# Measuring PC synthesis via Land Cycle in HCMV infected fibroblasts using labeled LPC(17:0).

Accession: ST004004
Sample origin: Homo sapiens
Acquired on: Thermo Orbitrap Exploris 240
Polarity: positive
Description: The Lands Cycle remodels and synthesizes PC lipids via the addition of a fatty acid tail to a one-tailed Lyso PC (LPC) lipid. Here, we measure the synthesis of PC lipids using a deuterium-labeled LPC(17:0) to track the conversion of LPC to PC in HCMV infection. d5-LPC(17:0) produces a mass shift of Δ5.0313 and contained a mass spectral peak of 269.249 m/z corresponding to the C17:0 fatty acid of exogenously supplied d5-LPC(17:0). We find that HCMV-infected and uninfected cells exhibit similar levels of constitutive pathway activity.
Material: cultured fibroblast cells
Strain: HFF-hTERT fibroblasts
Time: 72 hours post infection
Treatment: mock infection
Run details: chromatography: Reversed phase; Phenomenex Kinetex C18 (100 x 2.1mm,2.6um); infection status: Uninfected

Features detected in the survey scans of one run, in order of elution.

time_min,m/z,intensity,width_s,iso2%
9.01,503.1076,4.0e4,20,-
9.02,650.5744,6.0e4,4,-
9.03,664.5880,1.9e5,5,-
9.03,669.5431,1.1e5,5,-
9.03,828.7302,8.3e4,4,-
9.03,606.6189,5.4e4,4,-
9.05,674.6463,1.6e5,5,-
9.05,850.7118,1.2e5,5,-
9.05,646.6090,1.1e5,4,-
9.05,645.6188,8.6e4,5,-
9.05,670.5488,8.4e4,3,-
9.05,725.7489,8.2e4,4,-
9.05,865.7131,7.5e4,12,-
9.05,845.7380,6.3e4,10,-
9.05,729.7131,4.4e4,5,-
9.06,724.6816,4.3e5,6,19
9.06,656.6352,9.6e4,5,-
9.06,339.2894,8.7e4,6,-
9.06,696.6282,8.5e4,5,-
9.06,668.6552,8.0e4,5,-
9.06,710.6658,7.5e4,6,-
9.06,536.5403,7.3e4,4,-
9.06,682.6342,5.1e4,5,-
9.06,775.7671,4.7e4,4,-
9.06,743.5416,4.0e4,4,-
9.06,507.3657,3.9e4,25,-
9.07,691.5272,5.6e4,6,-
9.08,605.5506,3.6e5,6,-
9.08,633.6378,8.4e4,5,-
9.08,828.6842,8.2e4,15,-
9.08,668.5830,6.1e4,9,-
9.09,740.6765,3.0e5,5,-
9.09,855.7314,9.7e4,13,24
9.09,786.6364,7.8e4,7,-
9.09,752.6765,6.5e4,6,-
9.09,690.6038,4.9e4,9,-
9.10,751.7655,3.6e5,4,16
9.10,737.7497,3.4e5,4,15
9.10,509.4564,1.8e5,5,-
9.10,772.2737,1.6e5,4,58
9.10,777.7617,1.3e5,4,-
9.10,676.6410,7.5e4,4,-
9.10,763.7465,6.5e4,3,-
9.11,658.6109,4.2e5,4,19
9.11,870.6947,2.3e5,16,23
9.11,875.7262,1.0e5,14,-
9.11,792.6710,7.3e4,16,-
9.11,723.7336,5.9e4,4,-
9.12,708.6289,4.2e4,3,-
9.13,607.5668,8.9e4,4,-
9.13,647.5548,5.4e4,9,-
9.14,852.6840,7.1e4,14,-
9.14,720.6859,5.9e4,4,-
9.15,591.5325,2.2e5,4,-
9.15,551.5398,2.0e5,4,-
9.15,569.5505,1.7e5,4,-
9.15,670.6704,1.1e5,4,-
9.16,644.6341,3.8e5,5,16
9.16,763.7667,1.6e5,4,15
9.16,812.6524,5.3e4,9,-
9.16,606.6185,4.7e4,4,-
9.16,762.6971,4.2e4,3,-
9.17,684.6297,2.5e5,6,-
9.17,666.6032,1.2e5,8,-
9.17,671.5613,7.9e4,8,-
9.17,750.6974,7.9e4,7,-
9.17,678.6039,7.5e4,6,-
9.17,683.5589,5.0e4,6,-
9.17,789.7620,4.5e4,4,-
9.19,633.5431,2.6e5,5,11
9.19,628.5870,1.9e5,6,-
9.20,593.5508,3.0e5,4,-
9.20,712.6818,2.3e5,6,15
9.20,649.5923,8.3e4,4,-
9.20,768.7242,4.2e4,4,-
9.20,686.6364,4.2e4,6,-
9.21,832.7350,9.2e4,13,-
9.21,896.7103,8.2e4,17,-
9.21,732.7347,4.9e4,3,-
9.22,631.6138,1.1e5,5,-
9.23,676.6605,1.1e5,4,-
9.23,878.6989,4.6e4,18,-
9.24,897.7140,5.8e4,14,-
9.24,696.6140,4.3e4,9,-
9.26,617.5469,4.1e4,12,-
9.26,659.5585,4.1e4,6,-
9.27,660.6287,1.5e5,4,-
9.27,739.7654,1.2e5,4,-
9.27,830.6638,9.8e4,6,25
9.27,620.6341,7.6e4,5,-
9.27,654.6027,5.3e4,6,-
9.28,852.6456,4.2e4,5,-
9.31,646.6501,6.6e4,4,-
9.31,863.7264,6.5e4,12,-
9.31,791.7776,6.5e4,5,-
9.33,686.6424,1.6e5,4,-
9.33,676.6401,1.5e5,3,-
9.33,765.7816,1.2e5,4,-
9.33,776.7653,8.9e4,3,-
9.33,614.6229,6.4e4,4,-
9.33,665.5696,5.4e4,18,-
9.33,723.7341,5.1e4,3,-
9.34,777.7613,2.4e5,4,-
9.34,737.7497,2.1e5,4,-
9.34,694.6823,6.4e4,3,-
9.34,740.6154,6.2e4,5,-
9.34,858.6952,5.3e4,17,-
9.34,709.7188,4.9e4,4,-
9.34,857.7466,4.8e4,10,-
9.35,679.4308,2.1e5,4,-
9.35,688.6007,5.4e4,4,-
9.35,497.3818,4.6e4,23,-
9.35,701.2539,4.2e4,5,-
9.36,780.5512,1.9e5,4,-
9.36,288.9219,1.2e5,324,-
9.36,885.7138,8.4e4,12,-
9.37,424.2176,5.7e4,59,-
9.38,676.6604,4.6e5,4,13
9.38,658.6496,3.6e5,4,13
9.38,777.7824,1.3e5,3,-
9.38,454.3972,1.1e5,5,-
9.38,757.7008,7.9e4,4,-
9.38,684.6873,7.5e4,4,-
9.38,734.7022,4.7e4,3,-
9.38,447.3469,4.7e4,42,-
9.38,620.6342,4.5e4,5,-
9.39,605.5479,1.4e5,4,-
9.39,583.5665,1.1e5,4,-
9.39,565.5540,1.0e5,4,-
9.39,697.6091,9.8e4,5,-
9.39,691.5272,9.4e4,4,-
9.39,653.5715,5.1e4,4,-
9.39,680.6189,4.6e4,5,-
9.40,712.6453,4.0e5,6,15
9.40,889.7411,9.3e4,13,-
9.40,743.5414,8.3e4,4,-
9.40,225.0429,4.5e4,31,-
9.40,410.3478,4.0e4,9,-
9.41,481.4251,3.4e5,6,-
9.41,884.7102,1.0e5,14,-
9.41,380.3523,5.2e4,3,-
9.41,692.6185,3.9e4,7,-
9.42,509.4563,3.6e5,6,-
9.42,1300.1226,1.8e5,3,45
9.42,769.7079,1.2e5,6,-
9.42,735.5726,7.3e4,6,-
9.42,814.7132,6.0e4,4,-
9.42,538.1626,5.5e4,6,-
9.42,1005.7359,5.3e4,4,-
9.42,405.2102,5.0e4,54,-
9.42,506.4204,4.4e4,21,-
9.42,214.2165,4.1e4,13,-
9.42,772.2740,4.1e4,18,-
9.43,686.6105,2.6e5,4,-
9.43,784.7193,2.0e5,4,-
9.43,732.5344,2.0e5,4,-
9.43,709.5292,2.0e5,4,-
9.43,777.5159,1.8e5,4,-
9.43,724.6806,1.5e5,4,-
9.43,845.5032,1.1e5,4,-
9.43,1316.1371,7.5e4,3,-
9.43,661.6170,7.3e4,10,-
9.43,812.7516,6.5e4,4,-
9.43,890.7450,6.2e4,14,-
9.43,1032.8816,6.2e4,4,-
9.43,295.1904,5.8e4,7,-
9.43,223.0638,5.4e4,13,-
9.43,601.4866,4.6e4,12,-
9.44,669.6136,4.2e5,4,-
9.44,783.5341,3.1e5,4,-
9.44,705.5167,2.8e5,5,32
9.44,656.6183,2.4e5,4,-
9.44,691.5652,2.0e5,5,-
9.44,710.5326,1.5e5,3,-
9.44,1037.8353,1.4e5,5,-
9.44,685.6157,1.2e5,8,-
9.44,830.6978,1.1e5,11,-
9.44,1023.7472,1.0e5,4,-
9.44,713.5475,9.4e4,4,-
9.44,773.5043,8.1e4,5,-
9.44,803.5584,6.6e4,4,-
9.44,1187.9978,6.5e4,5,-
9.44,620.5611,6.0e4,4,-
9.44,470.3686,5.8e4,4,-
9.44,854.6993,4.8e4,14,-
9.45,851.5202,1.0e5,5,-
9.45,514.3945,6.8e4,6,-
9.45,461.3091,4.6e4,16,-
9.47,847.2940,1.2e5,5,-
9.47,772.7105,6.3e4,5,-
9.47,701.2537,4.4e4,6,-
9.48,846.2930,1.1e5,4,-
9.48,928.7599,6.9e4,6,-
9.49,674.6429,2.3e5,4,-
9.49,753.7805,1.2e5,5,-
9.49,635.6533,5.1e4,4,-
9.50,668.6190,4.1e4,6,-
9.50,696.6870,4.0e4,3,-
9.53,780.7079,5.6e4,7,-
9.54,678.6762,2.1e5,4,13
9.54,696.6142,6.7e4,9,-
9.54,700.6583,5.0e4,4,-
9.56,664.6604,2.2e5,5,12
9.56,646.6499,2.0e5,4,11
9.56,686.6423,1.2e5,4,-
9.56,765.7813,9.3e4,4,-
9.56,872.7093,8.2e4,15,-
9.56,779.7984,4.2e4,4,-
9.56,608.6343,4.0e4,4,-
9.57,980.2780,4.5e5,4,82
9.59,899.7293,6.2e4,15,-
9.59,694.6349,4.4e4,6,-
9.60,690.6768,4.9e4,5,-
9.61,842.2454,4.8e4,4,-
9.61,877.7412,4.2e4,13,-
9.64,703.5850,3.8e5,6,12
9.64,768.7077,3.0e5,4,14
9.64,509.4563,1.1e5,6,-
9.64,898.7261,8.5e4,17,-
9.64,537.4877,6.3e4,4,-
9.64,856.7170,6.2e4,11,-
9.64,903.7569,4.9e4,13,43
9.64,725.6408,4.7e4,5,-
9.65,740.7116,6.5e4,5,-
9.70,699.5955,4.4e4,4,-
9.72,666.6756,1.7e5,5,15
9.73,688.6583,5.5e4,4,-
9.74,767.7965,4.5e4,4,-
9.75,891.7564,4.1e4,20,-
9.79,678.6762,1.2e5,4,-
9.79,660.6652,9.4e4,4,-
9.79,700.6576,6.8e4,4,-
9.79,779.7968,5.0e4,4,-
9.81,921.3123,5.5e4,4,38
9.82,920.3110,5.3e4,4,-
9.83,879.2551,4.5e4,4,-
9.87,509.4564,1.6e5,6,-
9.87,719.5593,7.0e4,6,-
9.89,537.4878,1.1e5,5,-
9.89,771.5722,4.2e4,5,-
9.90,1054.2970,4.3e5,4,95
9.90,768.7075,4.2e5,6,18
9.90,635.5974,3.0e5,4,-
9.90,754.7283,2.8e5,4,13
9.90,675.5899,2.7e5,4,12
9.90,740.6765,2.5e5,6,17
9.90,670.6334,1.9e5,4,12
9.90,725.6409,7.2e4,4,-
9.90,712.6815,4.1e4,4,-
9.92,1390.9745,5.4e4,6,-
9.92,687.6764,4.8e4,4,-
9.94,680.6917,6.4e4,4,-
9.98,660.6142,8.8e4,62,-
9.98,724.6454,5.4e4,9,-
9.99,616.6027,5.5e4,3,-
10.02,722.6661,4.7e4,5,-
10.03,915.7660,4.6e4,6,-
10.06,1404.9913,8.1e4,11,-
10.07,665.5694,4.9e4,43,-
10.10,1409.9475,4.5e4,14,47
10.12,687.6766,9.2e4,4,-
10.12,1405.9939,7.4e4,9,-
10.12,594.3599,4.1e4,8,-
10.16,766.7078,6.2e4,6,-
10.17,731.6163,2.0e5,6,11
10.17,728.6670,1.4e5,4,-
10.17,797.7424,7.1e4,5,-
10.17,769.7112,7.0e4,8,-
10.17,767.7108,5.3e4,6,-
10.18,383.3309,9.1e4,4,-
10.19,1128.3154,4.3e5,4,104
10.23,952.7741,4.1e4,5,-
10.23,1431.0051,4.1e4,11,-
10.24,630.6185,1.3e5,5,-
10.24,744.7082,4.0e4,28,-
10.26,1419.0057,1.5e5,9,45
10.26,1423.9638,7.7e4,9,50
10.26,953.2746,4.9e4,3,-
10.28,1445.9443,4.2e4,6,-
10.34,509.4563,7.3e4,6,-
10.35,731.6162,3.6e5,6,11
10.35,796.7390,2.0e5,6,-
10.35,768.7080,1.4e5,6,-
10.35,782.7596,8.5e4,5,-
10.35,663.6295,8.2e4,5,-
10.35,698.6660,7.3e4,5,-
10.36,703.6213,6.7e4,4,-
10.36,1445.0211,4.6e4,13,-
10.37,537.4875,6.3e4,5,-
10.41,1439.9852,4.3e4,9,-
10.42,1446.0229,4.3e4,9,-
10.43,1459.9592,4.0e4,11,76
10.44,1433.0217,1.1e5,13,64
10.44,1437.9783,8.0e4,9,-
10.48,990.2835,4.7e4,4,-
10.49,1202.3340,3.8e5,4,-
10.50,822.7545,4.3e4,7,-
10.50,914.7812,4.2e4,23,-
10.53,738.6608,5.3e4,6,-
10.55,812.6548,9.8e4,4,-
10.56,896.7469,8.0e4,4,-
10.57,1460.0396,4.1e4,4,-
10.58,849.7738,5.3e4,9,-
10.62,1447.0368,1.0e5,11,56
10.62,764.6762,8.0e4,9,-
10.62,848.7704,7.6e4,9,-
10.62,1451.9921,6.7e4,9,53
10.66,1026.7934,4.8e4,4,-
10.66,744.6629,4.5e4,4,-
10.66,632.6339,4.5e4,4,-
10.66,836.2382,4.3e4,33,-
10.67,660.5697,8.3e4,4,-
10.68,759.6474,8.9e4,4,-
10.69,512.2643,4.0e4,11,-
10.70,486.3022,5.3e4,17,-
10.72,790.6923,6.9e4,14,-
10.72,836.7707,6.7e4,6,-
10.74,752.6767,7.9e4,8,-
10.75,874.7857,6.5e4,23,-
10.78,1276.3535,2.8e5,4,-
10.78,791.6958,5.4e4,11,-
10.78,1466.0072,4.5e4,9,-
10.79,802.6919,4.1e4,13,-
10.80,838.7859,4.3e5,6,19
10.80,1462.0565,5.6e4,10,-
10.80,504.3127,4.9e4,29,-
10.81,759.6475,1.8e5,5,-
10.81,778.6922,1.6e5,9,-
10.83,796.7394,5.6e4,7,-
10.83,1461.0529,5.2e4,9,-
10.84,824.7703,1.3e5,8,-
10.84,863.7902,1.1e5,8,-
10.84,741.6802,5.5e4,6,-
10.85,779.6960,1.2e5,8,-
10.85,783.6473,6.6e4,8,-
10.87,862.7859,1.6e5,8,-
10.90,875.7900,7.0e4,6,-
10.95,976.8324,9.8e4,5,-
10.96,766.6920,1.9e5,6,-
10.96,892.7389,1.6e5,5,-
10.96,771.6476,5.8e4,8,-
10.96,897.6937,4.6e4,5,-
10.97,850.7860,1.4e5,8,-
10.97,888.8016,1.3e5,12,-
10.97,809.6638,5.2e4,13,-
10.97,809.7402,4.4e4,9,-
10.98,804.7078,1.5e5,12,-
11.01,816.7076,7.3e4,13,-
11.04,1101.8118,4.4e4,4,-
11.06,792.7078,3.9e5,8,24
11.06,1351.3727,3.6e5,4,86
11.06,1350.3722,2.6e5,4,-
11.06,797.7399,8.7e4,7,-
11.07,876.8015,3.6e5,8,34
11.07,797.6634,1.2e5,9,23
11.07,862.7859,7.7e4,9,-
11.07,685.6167,7.2e4,8,-
11.07,881.8331,6.5e4,8,-
11.07,901.8052,4.8e4,18,-
11.10,926.8170,5.0e4,21,-
11.13,842.7232,6.9e4,12,-
11.16,869.8323,8.4e4,5,-
11.16,907.8485,7.8e4,11,-
11.17,823.6790,1.3e5,11,-
11.17,785.7386,7.5e4,6,-
11.17,786.6669,6.2e4,4,-
11.17,843.7274,5.6e4,11,-
11.18,780.7078,3.0e5,6,-
11.19,818.7233,3.9e5,11,23
11.19,902.8170,3.8e5,11,31
11.19,864.8015,3.0e5,6,-
11.19,823.7548,9.9e4,10,-
11.19,908.8524,4.6e4,11,-
11.19,927.8211,4.3e4,11,-
11.19,822.7540,4.1e4,6,-
11.20,824.6824,8.9e4,10,-
11.20,785.6634,8.5e4,7,-
11.20,868.7389,5.9e4,22,-
11.20,860.7705,5.4e4,12,-
11.22,830.7235,1.7e5,12,-
11.23,835.6786,5.9e4,8,-
11.23,836.6826,5.1e4,10,-
11.24,915.6833,4.1e4,6,-
11.25,899.7099,3.6e5,6,26
11.25,831.7273,1.2e5,13,-
11.25,936.8025,1.2e5,4,-
11.25,546.3600,5.5e4,6,-
11.25,824.7615,5.3e4,13,-
11.25,488.3370,4.6e4,76,-
11.26,782.7232,3.4e5,11,19
11.26,866.8169,2.8e5,5,22
11.26,876.8012,2.0e5,6,-
11.26,895.8478,1.7e5,6,25
11.26,914.8168,1.6e5,10,-
11.26,787.6784,1.1e5,4,-
11.26,848.7700,9.2e4,6,-
11.26,921.7656,6.6e4,3,-
11.26,861.7722,4.8e4,14,-
11.26,349.2948,4.4e4,8,-
11.26,882.8360,4.1e4,4,-
